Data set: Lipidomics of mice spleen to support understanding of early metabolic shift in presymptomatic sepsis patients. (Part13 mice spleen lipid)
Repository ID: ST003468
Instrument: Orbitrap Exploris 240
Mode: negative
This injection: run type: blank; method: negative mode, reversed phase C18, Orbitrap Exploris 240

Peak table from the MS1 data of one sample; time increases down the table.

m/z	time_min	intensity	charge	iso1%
336.931	8.41	2.7e4	-	-
842.735	8.41	2.3e4	-	-
603.810	8.41	2.2e4	-	-
410.812	8.42	3.8e4	-	-
304.902	8.44	2.3e4	-	-
508.817	8.45	2.4e4	-	-
291.884	8.45	2.2e4	-	-
379.935	8.46	2.3e4	-	-
254.924	8.47	2.3e4	-	-
240.871	8.47	2.1e4	-	-
238.871	8.49	2.3e4	-	-
656.808	8.49	2.2e4	-	-
275.906	8.49	2.2e4	-	-
460.875	8.50	2.9e4	-	-
686.772	8.50	2.8e4	-	-
328.881	8.50	2.8e4	-	-
277.821	8.50	2.2e4	-	-
258.916	8.51	2.1e4	-	-
452.845	8.53	2.7e4	-	-
255.770	8.53	2.5e4	-	-
212.929	8.54	3.1e4	-	-
712.774	8.54	3.0e4	-	-
379.156	8.55	2.4e4	-	-
625.803	8.56	2.6e4	-	-
273.918	8.56	2.4e4	-	-
323.997	8.56	2.2e4	-	-
238.932	8.56	2.2e4	-	-
379.935	8.56	2.1e4	-	-
722.795	8.57	3.2e4	-	-
279.857	8.57	2.8e4	-	-
203.978	8.57	2.5e4	-	-
223.899	8.57	2.1e4	-	-
329.085	8.59	2.5e4	-	-
234.761	8.60	3.6e4	-	-
230.766	8.60	3.3e4	-	-
660.824	8.60	2.9e4	-	-
233.155	8.60	2.5e4	-	-
495.845	8.61	2.6e4	-	-
501.859	8.61	2.6e4	-	-
492.831	8.63	3.3e4	-	-
393.172	8.63	2.5e4	-	-
201.822	8.63	2.4e4	-	-
362.940	8.64	2.9e4	-	-
324.882	8.65	2.6e4	-	-
280.905	8.66	3.2e4	-	-
836.778	8.66	2.7e4	-	-
247.840	8.66	2.4e4	-	-
631.817	8.66	2.2e4	-	-
504.864	8.66	2.1e4	-	-
712.838	8.66	2.1e4	-	-
410.812	8.67	2.2e4	-	-
420.068	8.68	2.4e4	-	-
696.794	8.69	3.8e4	-	-
238.871	8.71	3.1e4	-	-
625.804	8.71	2.8e4	-	-
234.912	8.71	2.7e4	-	-
323.900	8.71	2.7e4	-	-
790.783	8.71	2.5e4	-	-
528.863	8.71	2.3e4	-	-
656.808	8.71	2.1e4	-	-
302.899	8.73	2.6e4	-	-
336.930	8.73	2.2e4	-	-
243.947	8.74	2.7e4	-	-
381.859	8.74	2.5e4	-	-
650.796	8.74	2.1e4	-	-
634.820	8.75	3.0e4	-	-
454.134	8.75	2.3e4	-	-
530.867	8.78	2.2e4	-	-
603.810	8.78	2.1e4	-	-
212.911	8.79	4.8e4	-	-
687.773	8.79	2.6e4	-	-
256.822	8.79	2.4e4	-	-
267.848	8.80	2.7e4	-	-
320.849	8.82	2.2e4	-	-
514.164	8.83	2.7e4	-	-
343.910	8.83	2.4e4	-	-
280.825	8.84	3.5e4	-	-
617.227	8.85	2.4e4	-	-
265.887	8.86	2.9e4	-	-
429.877	8.87	2.5e4	-	-
541.840	8.87	2.2e4	-	-
439.888	8.89	2.7e4	-	-
410.812	8.89	2.7e4	-	-
212.929	8.92	2.5e4	-	-
216.781	8.92	2.2e4	-	-
232.764	8.93	4.7e4	-	-
564.148	8.93	3.0e4	-	-
500.845	8.95	2.5e4	-	-
201.822	8.96	2.6e4	-	-
221.850	8.96	2.1e4	-	-
462.879	8.97	2.9e4	-	-
280.905	8.97	2.6e4	-	-
223.848	8.98	2.8e4	-	-
441.892	8.99	2.2e4	-	-
309.859	8.99	2.2e4	-	-
328.880	8.99	2.1e4	-	-
557.816	9.01	4.0e4	-	-
687.774	9.01	2.5e4	-	-
359.973	9.01	2.3e4	-	-
460.876	9.01	2.3e4	-	-
716.778	9.01	2.1e4	-	-
616.840	9.03	3.0e4	-	-
764.781	9.03	2.3e4	-	-
578.790	9.04	2.3e4	-	-
530.867	9.05	2.2e4	-	-
272.959	9.06	2.7e4	-	-
452.845	9.06	2.3e4	-	-
418.894	9.07	5.4e4	-	-
273.918	9.07	2.4e4	-	-
212.946	9.07	2.3e4	-	-
454.134	9.07	2.3e4	-	-
293.885	9.07	2.2e4	-	-
508.816	9.08	3.0e4	-	-
299.905	9.08	2.4e4	-	-
576.174	9.08	2.1e4	-	-
619.223	9.08	2.1e4	-	-
203.844	9.09	4.1e4	-	-
768.791	9.09	4.0e4	-	-
606.196	9.11	4.9e4	-	-
626.253	9.11	3.9e4	-	-
312.857	9.11	3.8e4	-	-
526.849	9.11	2.5e4	-	-
519.849	9.11	2.1e4	-	-
444.881	9.11	2.1e4	-	-
836.779	9.12	2.5e4	-	-
644.789	9.13	4.1e4	-	-
291.200	9.13	3.9e4	-	-
728.812	9.13	3.1e4	-	-
568.831	9.13	2.3e4	-	-
514.893	9.14	4.0e4	-	-
704.299	9.14	3.7e4	-	-
574.177	9.14	3.6e4	-	-
324.882	9.14	3.4e4	-	-
696.794	9.14	3.3e4	-	-
304.925	9.14	2.5e4	-	-
452.863	9.14	2.4e4	-	-
450.845	9.14	2.2e4	-	-
340.203	9.15	5.2e4	-	-
576.803	9.15	4.0e4	-	-
565.282	9.15	4.0e4	-	-
222.811	9.15	3.9e4	-	-
650.805	9.15	3.8e4	-	-
608.331	9.15	3.5e4	-	-
214.783	9.15	3.2e4	-	-
201.941	9.15	3.0e4	-	-
208.936	9.15	2.9e4	-	-
441.892	9.15	2.9e4	-	-
222.028	9.15	2.8e4	-	-
308.935	9.15	2.7e4	-	-
206.942	9.15	2.5e4	-	-
306.909	9.15	2.4e4	-	-
445.109	9.15	2.2e4	-	-
619.786	9.16	5.3e4	-	-
618.784	9.16	5.3e4	-	-
384.161	9.16	4.8e4	-	-
274.960	9.16	4.4e4	-	-
233.930	9.16	3.5e4	-	-
495.845	9.16	3.5e4	-	-
353.200	9.16	3.4e4	-	-
202.940	9.16	3.2e4	-	-
306.859	9.16	3.2e4	-	-
273.918	9.16	3.2e4	-	-
473.852	9.16	3.1e4	-	-
514.164	9.16	2.9e4	-	-
627.256	9.16	2.9e4	-	-
305.215	9.16	2.8e4	-	-
560.885	9.16	2.6e4	-	-
246.965	9.16	2.6e4	-	-
320.848	9.16	2.6e4	-	-
337.205	9.16	2.5e4	-	-
411.881	9.16	2.5e4	-	-
513.169	9.16	2.5e4	-	-
240.871	9.16	2.4e4	-	-
315.965	9.16	2.3e4	-	-
204.940	9.17	4.7e4	-	-
391.887	9.17	3.8e4	-	-
582.818	9.17	3.5e4	-	-
384.875	9.17	3.4e4	-	-
420.068	9.17	2.9e4	-	-
412.192	9.17	2.8e4	-	-
564.830	9.17	2.8e4	-	-
327.180	9.17	2.6e4	-	-
248.849	9.17	2.5e4	-	-
313.164	9.17	2.4e4	-	-
452.845	9.17	2.4e4	-	-
492.362	9.17	2.3e4	-	-
514.833	9.18	4.1e4	-	-
774.808	9.18	4.0e4	-	-
535.289	9.18	2.7e4	-	-
329.085	9.18	2.7e4	-	-
436.817	9.18	2.7e4	-	-
305.900	9.18	2.5e4	-	-
381.858	9.18	2.2e4	-	-
588.820	9.19	3.7e4	-	-
238.932	9.19	2.9e4	-	-
422.230	9.19	2.8e4	-	-
318.851	9.19	2.5e4	-	-
576.175	9.19	2.4e4	-	-
490.112	9.19	2.4e4	-	-
233.155	9.19	2.3e4	-	-
